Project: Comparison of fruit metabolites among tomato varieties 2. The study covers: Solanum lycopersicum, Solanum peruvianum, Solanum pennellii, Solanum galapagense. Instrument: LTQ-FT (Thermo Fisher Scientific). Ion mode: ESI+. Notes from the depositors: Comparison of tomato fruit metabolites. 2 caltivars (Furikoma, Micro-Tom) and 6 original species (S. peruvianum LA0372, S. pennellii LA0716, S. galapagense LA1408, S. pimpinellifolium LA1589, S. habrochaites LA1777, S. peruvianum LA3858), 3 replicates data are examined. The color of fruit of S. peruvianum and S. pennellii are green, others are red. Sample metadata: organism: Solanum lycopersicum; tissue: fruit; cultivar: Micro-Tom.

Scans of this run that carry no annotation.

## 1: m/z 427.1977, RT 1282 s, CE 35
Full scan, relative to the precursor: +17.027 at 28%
masses = np.array([146.146, 197.061, 249.060, 271.033, 287.967, 305.694, 312.232, 321.175, 333.026, 354.740, 359.150, 373.119, 395.124, 397.334, 399.257, 400.224, 402.784, 408.402, 409.394, 410.211, 411.294, 417.784])
heights = np.array([5, 5, 9, 10, 6, 8, 12, 6, 14, 8, 8, 8, 8, 9, 8, 8, 5, 56, 100, 13, 6, 5])

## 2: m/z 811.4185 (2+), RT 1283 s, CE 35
masses = np.array([308.304, 666.265, 667.092, 671.570, 679.903, 680.508, 681.450, 722.954, 728.070, 736.393, 737.066, 788.482, 794.000, 802.042, 995.425, 1065.458, 1066.469, 1164.541, 1165.510, 1166.543, 1221.445, 1222.544])
heights = np.array([3, 15, 4, 4, 13, 40, 3, 15, 5, 15, 100, 26, 10, 5, 3, 5, 7, 10, 18, 5, 3, 9])

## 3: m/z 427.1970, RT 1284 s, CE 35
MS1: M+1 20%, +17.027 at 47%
masses = np.array([210.857, 245.136, 256.734, 264.947, 273.318, 289.744, 292.154, 306.800, 333.314, 346.287, 352.894, 355.149, 366.105, 368.919, 373.129, 378.170, 384.266, 402.242, 407.092, 408.655, 409.393, 417.714])
heights = np.array([19, 12, 14, 15, 15, 17, 11, 14, 17, 13, 28, 13, 23, 29, 16, 13, 15, 38, 44, 56, 100, 22])

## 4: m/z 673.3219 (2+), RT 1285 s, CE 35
masses = np.array([217.042, 287.256, 348.063, 352.168, 473.205, 489.296, 491.124, 492.609, 507.524, 526.348, 534.164, 539.245, 587.437, 607.055, 613.370, 622.082, 629.338, 633.600, 655.196, 656.215, 813.003, 856.420])
heights = np.array([11, 10, 13, 9, 15, 19, 24, 10, 21, 58, 14, 15, 20, 11, 23, 48, 25, 29, 100, 46, 34, 11])

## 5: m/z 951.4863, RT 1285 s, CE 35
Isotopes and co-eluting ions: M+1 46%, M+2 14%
masses = np.array([315.183, 337.073, 428.269, 465.253, 555.282, 608.963, 627.278, 630.729, 649.124, 663.256, 669.283, 691.571, 692.391, 699.050, 772.549, 789.336, 868.369, 913.884, 918.965, 932.840])
heights = np.array([25, 12, 23, 55, 28, 92, 39, 8, 22, 13, 6, 43, 28, 38, 54, 46, 32, 72, 100, 42])

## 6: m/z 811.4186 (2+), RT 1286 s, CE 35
masses = np.array([308.333, 666.510, 679.997, 680.633, 682.486, 722.849, 727.697, 728.538, 736.762, 737.495, 788.549, 793.678, 802.153, 995.428, 1065.419, 1066.451, 1164.499, 1165.476, 1166.427, 1221.710, 1222.584, 1223.619])
heights = np.array([2, 12, 20, 44, 2, 13, 3, 4, 100, 32, 21, 11, 4, 5, 5, 8, 8, 18, 6, 3, 7, 3])

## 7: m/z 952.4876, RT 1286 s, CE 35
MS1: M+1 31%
masses = np.array([312.183, 554.089, 610.396, 628.120, 639.947, 645.180, 667.104, 692.853, 693.565, 703.647, 712.112, 778.270, 790.014, 791.356, 811.003, 823.172, 831.483, 845.429, 902.278, 916.731, 920.268, 934.218])
heights = np.array([10, 36, 11, 27, 16, 26, 16, 29, 38, 29, 13, 23, 40, 59, 29, 10, 25, 51, 57, 12, 69, 100])

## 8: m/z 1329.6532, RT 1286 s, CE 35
masses = np.array([1297.377])
heights = np.array([100])

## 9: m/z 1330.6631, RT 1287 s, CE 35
masses = np.array([480.211, 567.251, 984.523, 1168.429, 1298.106])
heights = np.array([67, 86, 40, 100, 97])

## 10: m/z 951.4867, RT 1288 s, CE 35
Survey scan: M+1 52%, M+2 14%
masses = np.array([487.309, 540.990, 586.597, 612.158, 618.974, 626.504, 728.334, 749.358, 788.160, 789.308, 794.289, 822.075, 907.274, 919.592, 932.737, 933.570])
heights = np.array([10, 31, 19, 13, 7, 3, 20, 3, 3, 6, 8, 7, 11, 15, 100, 7])

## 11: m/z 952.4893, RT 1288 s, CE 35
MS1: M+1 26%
masses = np.array([327.122, 343.232, 394.268, 458.389, 610.772, 626.215, 628.755, 692.066, 710.015, 738.234, 789.122, 790.485, 805.019, 823.289, 844.134, 845.409, 898.124, 911.106, 916.100, 920.414, 931.895, 934.053])
heights = np.array([31, 20, 22, 32, 45, 43, 37, 28, 100, 23, 25, 81, 40, 95, 31, 31, 27, 37, 38, 40, 68, 21])

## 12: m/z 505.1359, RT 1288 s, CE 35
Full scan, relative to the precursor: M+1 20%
masses = np.array([280.013, 303.206, 324.321, 325.003, 325.870, 336.729, 342.972, 357.390, 366.244, 372.239, 375.238, 406.357, 414.782, 419.091, 423.836, 440.468, 445.462, 459.379, 461.247, 466.979, 469.281, 487.126])
heights = np.array([9, 10, 12, 9, 13, 10, 100, 10, 8, 9, 9, 22, 37, 13, 24, 10, 25, 12, 14, 14, 12, 96])
